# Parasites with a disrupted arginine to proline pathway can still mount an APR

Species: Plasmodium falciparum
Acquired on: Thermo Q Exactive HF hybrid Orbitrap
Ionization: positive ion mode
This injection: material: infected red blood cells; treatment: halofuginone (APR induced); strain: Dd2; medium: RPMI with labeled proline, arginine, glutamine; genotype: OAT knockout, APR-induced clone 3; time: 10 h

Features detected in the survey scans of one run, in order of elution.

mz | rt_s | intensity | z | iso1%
75.737 | 125 | 4.9e5 | - | -
308.279 | 125 | 1.2e6 | 1 | 16
291.252 | 125 | 1.1e6 | 1 | 21
109.101 | 125 | 5.7e5 | - | -
153.091 | 125 | 4.9e5 | - | -
322.295 | 125 | 3.8e5 | 1 | 16
200.201 | 125 | 4.8e5 | - | -
221.138 | 125 | 4.7e5 | - | -
279.180 | 125 | 4.6e5 | - | -
336.326 | 126 | 1.0e6 | 1 | 22
476.264 | 126 | 6.5e5 | 1 | 19
235.190 | 126 | 5.8e5 | - | -
141.091 | 126 | 4.9e5 | - | -
512.239 | 126 | 4.5e5 | 1 | 25
169.086 | 126 | 4.4e5 | - | -
394.352 | 126 | 3.9e5 | 1 | 27
183.078 | 126 | 3.1e6 | 1 | 6
255.113 | 126 | 2.4e6 | - | -
195.088 | 126 | 2.4e6 | 1 | 10
315.133 | 126 | 2.1e6 | 1 | 16
448.232 | 126 | 1.8e6 | 1 | 23
300.289 | 126 | 1.7e6 | 1 | 20
172.170 | 126 | 1.5e6 | 1 | 13
328.320 | 126 | 1.3e6 | 1 | 18
123.081 | 126 | 1.3e6 | - | -
431.206 | 126 | 1.2e6 | 1 | 29
326.305 | 126 | 1.1e6 | 1 | 23
377.170 | 126 | 8.9e5 | 1 | 26
297.133 | 126 | 8.5e5 | 1 | 24
166.086 | 126 | 7.6e5 | - | -
153.077 | 126 | 7.4e5 | - | -
293.195 | 126 | 7.0e5 | 1 | 14
375.154 | 126 | 6.3e5 | 1 | 21
97.065 | 126 | 6.2e5 | - | -
101.060 | 126 | 6.2e5 | - | -
329.149 | 126 | 6.0e5 | 1 | 19
155.107 | 126 | 6.0e5 | - | -
212.092 | 126 | 5.9e5 | - | -
235.154 | 126 | 5.8e5 | - | -
282.279 | 126 | 5.6e5 | 1 | 23
183.102 | 126 | 5.4e5 | - | -
283.144 | 126 | 5.3e5 | 1 | 19
298.274 | 126 | 5.1e5 | 1 | 23
167.107 | 126 | 5.0e5 | - | -
345.144 | 126 | 4.8e5 | 1 | 29
200.165 | 126 | 4.7e5 | - | -
347.159 | 126 | 4.7e5 | 1 | 19
361.175 | 126 | 4.6e5 | 1 | 22
121.101 | 126 | 4.4e5 | - | -
380.336 | 126 | 4.4e5 | 1 | 24
368.264 | 126 | 3.9e5 | - | -
379.149 | 126 | 3.9e5 | - | -
155.047 | 126 | 3.8e5 | - | -
279.093 | 126 | 2.9e6 | 1 | 21
301.118 | 126 | 2.8e6 | 1 | 14
244.190 | 126 | 2.7e6 | 1 | 13
181.026 | 126 | 2.6e6 | 1 | 6
333.144 | 126 | 1.5e6 | 1 | 17
198.053 | 126 | 1.4e6 | - | -
107.070 | 126 | 1.3e6 | - | -
172.133 | 126 | 1.2e6 | 1 | 10
171.149 | 126 | 1.1e6 | 1 | 12
89.060 | 126 | 7.8e5 | - | -
211.133 | 126 | 6.4e5 | 1 | 13
212.164 | 126 | 6.4e5 | - | -
361.139 | 126 | 5.4e5 | 1 | 18
258.097 | 126 | 5.1e5 | - | -
242.211 | 126 | 4.6e5 | - | -
603.535 | 126 | 4.5e5 | - | -
95.085 | 126 | 4.4e5 | - | -
577.519 | 126 | 4.3e5 | 1 | 35
230.102 | 126 | 4.4e5 | - | -
147.931 | 127 | 2.0e6 | - | -
149.931 | 127 | 1.9e6 | - | -
188.958 | 127 | 1.8e6 | - | -
207.159 | 127 | 9.7e5 | - | -
190.957 | 127 | 1.7e6 | - | -
250.988 | 128 | 1.8e6 | - | -
118.065 | 128 | 6.9e5 | - | -
141.000 | 128 | 5.7e5 | - | -
158.027 | 128 | 1.5e6 | 1 | 7
216.085 | 128 | 8.5e5 | 1 | 13
728.168 | 129 | 7.1e5 | 1 | 39
179.041 | 130 | 4.7e5 | - | -
250.987 | 130 | 2.5e6 | - | -
336.053 | 130 | 7.5e5 | - | -
499.057 | 130 | 5.4e5 | - | -
177.043 | 130 | 5.0e5 | - | -
713.066 | 131 | 9.5e5 | 1 | 9
717.060 | 131 | 4.2e5 | - | -
338.050 | 131 | 1.4e6 | - | -
446.053 | 131 | 9.0e5 | - | -
711.069 | 131 | 7.7e5 | - | -
501.054 | 131 | 4.2e5 | - | -
342.044 | 131 | 4.5e5 | - | -
340.047 | 131 | 1.1e6 | - | -
497.060 | 131 | 4.4e5 | - | -
444.056 | 132 | 8.8e5 | - | -
448.050 | 132 | 6.5e5 | - | -
285.047 | 132 | 4.7e5 | - | -
250.988 | 132 | 2.5e6 | - | -
171.149 | 133 | 7.7e5 | - | -
709.072 | 133 | 3.9e5 | 1 | 9
250.988 | 134 | 2.8e6 | - | -
265.003 | 134 | 2.5e6 | - | -
171.149 | 134 | 7.0e5 | - | -
125.091 | 135 | 1.2e6 | - | -
265.003 | 136 | 2.3e6 | - | -
199.189 | 137 | 5.1e5 | - | -
196.170 | 137 | 2.7e6 | - | -
250.988 | 137 | 3.2e6 | - | -
74.096 | 137 | 8.9e5 | - | -
163.133 | 138 | 1.3e6 | - | -
100.076 | 140 | 3.0e6 | - | -
74.096 | 140 | 9.2e5 | - | -
100.076 | 141 | 3.0e6 | - | -
250.987 | 141 | 3.0e6 | - | -
265.003 | 141 | 2.2e6 | - | -
197.173 | 141 | 4.1e5 | - | -
102.128 | 142 | 1.5e6 | - | -
100.076 | 144 | 2.9e6 | - | -
265.003 | 144 | 2.1e6 | - | -
102.128 | 144 | 1.7e6 | - | -
195.088 | 145 | 1.7e6 | - | -
201.233 | 145 | 5.8e5 | - | -
153.077 | 146 | 6.0e5 | - | -
265.003 | 147 | 1.7e6 | - | -
74.096 | 147 | 9.3e5 | - | -
163.133 | 147 | 1.2e6 | - | -
171.149 | 147 | 4.5e5 | - | -
197.173 | 147 | 4.0e5 | - | -
100.076 | 147 | 3.1e6 | - | -
195.088 | 148 | 2.8e6 | 1 | 9
153.077 | 148 | 8.2e5 | - | -
102.128 | 149 | 2.8e6 | - | -
195.088 | 149 | 3.2e6 | - | -
196.170 | 149 | 3.0e6 | - | -
100.076 | 150 | 2.8e6 | - | -
196.170 | 150 | 3.1e6 | 1 | 13
199.181 | 150 | 1.1e6 | 1 | 11
201.233 | 150 | 1.1e6 | - | -
199.189 | 150 | 9.4e5 | 1 | 8
183.078 | 150 | 5.7e5 | - | -
315.133 | 150 | 5.4e5 | 1 | 17
100.076 | 151 | 3.1e6 | - | -
301.118 | 151 | 1.7e6 | 1 | 17
333.144 | 151 | 1.1e6 | 1 | 15
681.649 | 151 | 9.6e5 | 1 | 44
172.170 | 151 | 7.5e5 | 1 | 10
328.320 | 151 | 5.6e5 | 1 | 17
326.305 | 151 | 4.3e5 | 1 | 19
244.190 | 151 | 2.5e6 | 1 | 15
214.180 | 151 | 1.7e6 | 1 | 14
300.289 | 151 | 1.1e6 | 1 | 18
377.170 | 151 | 5.2e5 | 1 | 20
226.180 | 151 | 2.8e6 | 1 | 14
279.093 | 151 | 1.0e6 | - | -
200.164 | 151 | 6.2e5 | 1 | 12
207.159 | 152 | 2.5e6 | 1 | 10
100.076 | 152 | 3.2e6 | - | -
212.164 | 152 | 6.3e5 | 1 | 13
171.149 | 152 | 5.4e5 | - | -
201.233 | 152 | 1.1e6 | - | -
100.076 | 153 | 2.9e6 | - | -
118.065 | 153 | 4.3e5 | - | -
100.076 | 153 | 2.9e6 | - | -
201.232 | 154 | 1.1e6 | - | -
102.128 | 154 | 2.3e6 | - | -
250.987 | 155 | 3.3e6 | - | -
265.003 | 155 | 1.2e6 | - | -
186.222 | 155 | 2.6e6 | - | -
171.149 | 155 | 9.2e5 | - | -
100.076 | 155 | 2.9e6 | - | -
102.091 | 155 | 4.5e5 | - | -
100.076 | 157 | 2.7e6 | - | -
100.076 | 158 | 2.8e6 | - | -
172.133 | 158 | 1.9e6 | 1 | 10
109.101 | 158 | 3.7e5 | 1 | 8
186.222 | 158 | 3.0e6 | - | -
155.107 | 158 | 4.6e5 | 1 | 11
250.987 | 158 | 3.2e6 | - | -
100.076 | 159 | 2.9e6 | - | -
102.128 | 160 | 2.2e6 | - | -
186.222 | 160 | 3.2e6 | - | -
196.170 | 160 | 3.0e6 | 1 | 13
195.088 | 160 | 2.0e6 | - | -
100.076 | 160 | 3.2e6 | - | -
201.233 | 161 | 6.9e5 | - | -
250.987 | 161 | 3.2e6 | - | -
102.128 | 161 | 2.2e6 | - | -
361.139 | 161 | 3.8e5 | 1 | 20
74.096 | 162 | 1.1e6 | - | -
195.088 | 162 | 2.0e6 | - | -
170.118 | 162 | 5.5e5 | - | -
201.233 | 163 | 6.0e5 | - | -
186.222 | 163 | 3.0e6 | - | -
195.088 | 163 | 1.8e6 | - | -
118.065 | 164 | 4.3e5 | - | -
100.076 | 164 | 3.1e6 | - | -
195.088 | 164 | 1.8e6 | - | -
100.076 | 165 | 3.0e6 | - | -
153.077 | 165 | 6.9e5 | - | -
618.182 | 165 | 5.6e5 | - | -
651.145 | 165 | 4.6e5 | - | -
614.180 | 165 | 4.4e5 | - | -
196.170 | 165 | 2.9e6 | - | -
652.152 | 165 | 9.2e5 | - | -
171.149 | 165 | 6.8e5 | - | -
697.210 | 165 | 6.4e5 | 1 | 45
170.117 | 166 | 6.9e5 | 1 | 11
100.076 | 167 | 3.0e6 | - | -
195.088 | 167 | 2.0e6 | - | -
171.149 | 167 | 5.4e5 | - | -
170.117 | 167 | 6.3e5 | - | -
195.088 | 169 | 1.8e6 | - | -
251.185 | 169 | 5.9e5 | - | -
172.133 | 169 | 5.6e5 | - | -
617.179 | 169 | 2.7e6 | - | -
118.065 | 169 | 4.1e5 | - | -
250.987 | 169 | 2.8e6 | - | -
153.077 | 169 | 5.9e5 | - | -
201.232 | 170 | 5.0e5 | - | -
100.076 | 171 | 2.9e6 | - | -
153.077 | 171 | 5.6e5 | - | -
201.232 | 171 | 4.2e5 | - | -
179.128 | 171 | 5.2e5 | - | -
118.065 | 171 | 4.4e5 | - | -
100.076 | 172 | 2.9e6 | - | -
250.987 | 172 | 2.8e6 | - | -
170.117 | 172 | 4.2e5 | - | -
172.133 | 172 | 4.9e5 | - | -
158.027 | 173 | 1.0e6 | - | -
179.128 | 173 | 4.8e5 | 1 | 11
193.143 | 173 | 4.5e5 | - | -
118.065 | 173 | 4.0e5 | - | -
197.173 | 173 | 3.7e5 | 1 | 10
250.987 | 174 | 3.0e6 | - | -
195.088 | 174 | 1.8e6 | - | -
265.003 | 174 | 1.1e6 | - | -
446.053 | 174 | 4.2e5 | - | -
179.128 | 175 | 4.2e5 | - | -
100.076 | 175 | 3.0e6 | - | -
250.987 | 175 | 3.0e6 | - | -
201.232 | 175 | 4.6e5 | - | -
355.063 | 175 | 2.4e6 | 1 | 20
265.003 | 175 | 1.2e6 | - | -
267.097 | 175 | 6.0e5 | - | -
715.063 | 176 | 4.0e5 | 1 | 8
118.065 | 176 | 4.3e5 | - | -
100.076 | 177 | 2.9e6 | - | -
102.128 | 178 | 1.4e6 | - | -
153.077 | 178 | 5.7e5 | - | -
100.076 | 178 | 2.9e6 | - | -
74.060 | 178 | 4.0e5 | - | -
197.173 | 179 | 3.8e5 | - | -
74.096 | 179 | 8.3e5 | - | -
250.987 | 180 | 3.4e6 | - | -
195.088 | 180 | 1.8e6 | - | -
265.003 | 180 | 1.1e6 | - | -
153.077 | 181 | 6.1e5 | - | -
100.076 | 181 | 3.2e6 | - | -
158.027 | 181 | 8.3e5 | - | -
118.065 | 181 | 4.4e5 | - | -
153.077 | 181 | 6.1e5 | - | -
267.097 | 182 | 9.1e5 | - | -
74.096 | 182 | 8.2e5 | - | -
267.097 | 184 | 9.1e5 | - | -
118.065 | 184 | 4.1e5 | - | -
250.987 | 184 | 3.4e6 | - | -
100.076 | 184 | 3.0e6 | - | -
120.045 | 184 | 4.0e5 | - | -
195.088 | 184 | 1.9e6 | - | -
153.077 | 184 | 6.7e5 | - | -
74.060 | 184 | 5.7e5 | - | -
201.232 | 184 | 4.1e5 | - | -
197.173 | 184 | 3.8e5 | - | -
250.987 | 185 | 3.1e6 | - | -
192.052 | 186 | 6.9e5 | - | -
153.077 | 186 | 5.9e5 | - | -
195.088 | 187 | 1.9e6 | - | -
267.097 | 187 | 1.2e6 | 1 | 12
265.003 | 187 | 9.4e5 | - | -
192.052 | 187 | 7.9e5 | 1 | 7
338.050 | 187 | 6.5e5 | - | -
340.047 | 187 | 5.3e5 | - | -
165.112 | 187 | 5.2e5 | - | -
120.045 | 187 | 4.3e5 | - | -
347.123 | 187 | 4.2e5 | 1 | 21
100.076 | 188 | 2.7e6 | - | -
158.027 | 188 | 7.8e5 | - | -
250.988 | 188 | 2.3e6 | - | -
100.076 | 189 | 2.8e6 | - | -
713.066 | 189 | 4.4e5 | - | -
187.225 | 189 | 5.9e5 | - | -
158.027 | 190 | 9.3e5 | - | -
74.096 | 190 | 7.0e5 | - | -
153.077 | 191 | 5.6e5 | - | -
195.088 | 191 | 1.6e6 | - | -
153.077 | 191 | 5.2e5 | - | -
196.170 | 192 | 2.7e6 | - | -
697.210 | 192 | 1.5e6 | 1 | 44
102.128 | 192 | 1.3e6 | - | -
674.133 | 192 | 5.1e5 | 1 | 39
74.352 | 192 | 7.7e5 | - | -
158.027 | 192 | 8.6e5 | - | -
118.065 | 192 | 4.6e5 | - | -
74.463 | 193 | 4.3e5 | - | -
100.076 | 193 | 2.8e6 | - | -
102.128 | 193 | 1.1e6 | - | -
195.088 | 195 | 1.4e6 | - | -
74.352 | 195 | 1.2e6 | - | -
198.185 | 195 | 3.5e6 | - | -
100.076 | 196 | 2.8e6 | - | -
158.027 | 196 | 8.8e5 | - | -
196.170 | 197 | 2.4e6 | - | -
125.090 | 197 | 1.5e6 | 1 | 3
632.170 | 197 | 4.9e5 | - | -
118.065 | 197 | 4.0e5 | - | -
74.352 | 197 | 1.0e6 | - | -
74.096 | 197 | 5.0e5 | - | -
653.142 | 199 | 1.1e6 | - | -
195.088 | 199 | 1.1e6 | - | -
158.027 | 199 | 8.7e5 | - | -
216.085 | 199 | 5.5e5 | - | -
118.065 | 200 | 4.8e5 | - | -
158.027 | 201 | 8.1e5 | - | -
100.076 | 201 | 2.6e6 | - | -
196.170 | 201 | 2.4e6 | - | -
102.128 | 201 | 8.1e5 | - | -
650.157 | 201 | 5.8e5 | 1 | 38
614.180 | 201 | 3.2e6 | 1 | 36
667.184 | 201 | 2.6e6 | 1 | 40
74.352 | 201 | 1.2e6 | - | -
657.202 | 201 | 5.6e5 | - | -
74.463 | 201 | 4.6e5 | - | -
154.042 | 201 | 4.2e5 | - | -
74.574 | 201 | 3.8e5 | - | -
195.088 | 202 | 1.2e6 | - | -
125.091 | 203 | 1.4e6 | - | -
198.185 | 203 | 3.2e6 | 1 | 13
158.027 | 204 | 8.9e5 | - | -
216.085 | 204 | 5.8e5 | - | -
187.225 | 204 | 4.7e5 | - | -
74.352 | 205 | 1.2e6 | - | -
667.140 | 205 | 6.9e5 | - | -
74.463 | 205 | 4.5e5 | - | -
125.090 | 206 | 1.6e6 | 1 | 4
187.225 | 206 | 6.0e5 | - | -
74.096 | 206 | 4.8e5 | - | -
102.128 | 207 | 9.1e5 | - | -
158.027 | 207 | 8.4e5 | - | -
74.096 | 207 | 5.5e5 | - | -
198.185 | 208 | 3.5e6 | - | -
100.076 | 208 | 2.8e6 | - | -
114.091 | 209 | 4.5e5 | - | -
102.128 | 209 | 9.9e5 | - | -
666.132 | 209 | 6.8e5 | - | -
74.096 | 209 | 5.2e5 | - | -
74.463 | 209 | 3.8e5 | - | -
74.352 | 209 | 9.6e5 | - | -
158.027 | 210 | 7.9e5 | - | -
74.352 | 210 | 5.6e5 | - | -
196.170 | 210 | 2.8e6 | - | -
195.088 | 210 | 1.5e6 | - | -
153.077 | 210 | 5.2e5 | - | -
187.225 | 210 | 7.2e5 | - | -
250.987 | 211 | 5.1e5 | - | -
158.027 | 211 | 9.5e5 | - | -
100.076 | 212 | 2.3e6 | - | -
195.088 | 212 | 1.6e6 | - | -
118.065 | 213 | 3.8e5 | - | -
250.987 | 214 | 8.6e5 | - | -
195.088 | 215 | 1.6e6 | - | -
187.225 | 215 | 7.5e5 | - | -
250.987 | 216 | 1.1e6 | - | -
650.137 | 216 | 4.7e5 | - | -
100.076 | 216 | 2.7e6 | - | -
153.077 | 216 | 4.9e5 | - | -
196.170 | 216 | 2.7e6 | - | -
703.139 | 216 | 4.6e5 | - | -
102.128 | 217 | 1.0e6 | - | -
118.065 | 217 | 4.6e5 | - | -
250.987 | 217 | 1.2e6 | - | -
74.096 | 217 | 5.9e5 | - | -
158.027 | 217 | 9.0e5 | - | -
187.225 | 217 | 7.0e5 | - | -
250.987 | 219 | 1.3e6 | - | -
102.128 | 219 | 9.4e5 | - | -
100.076 | 220 | 2.6e6 | - | -
187.225 | 220 | 7.4e5 | - | -
74.096 | 220 | 4.9e5 | - | -
118.065 | 221 | 4.4e5 | - | -
115.095 | 222 | 3.0e6 | - | -
125.090 | 222 | 1.0e6 | - | -
102.128 | 222 | 9.4e5 | - | -
100.076 | 223 | 2.7e6 | - | -
250.987 | 223 | 1.5e6 | 1 | 4
153.077 | 223 | 5.0e5 | - | -
198.185 | 223 | 3.5e6 | - | -
196.170 | 223 | 2.5e6 | - | -
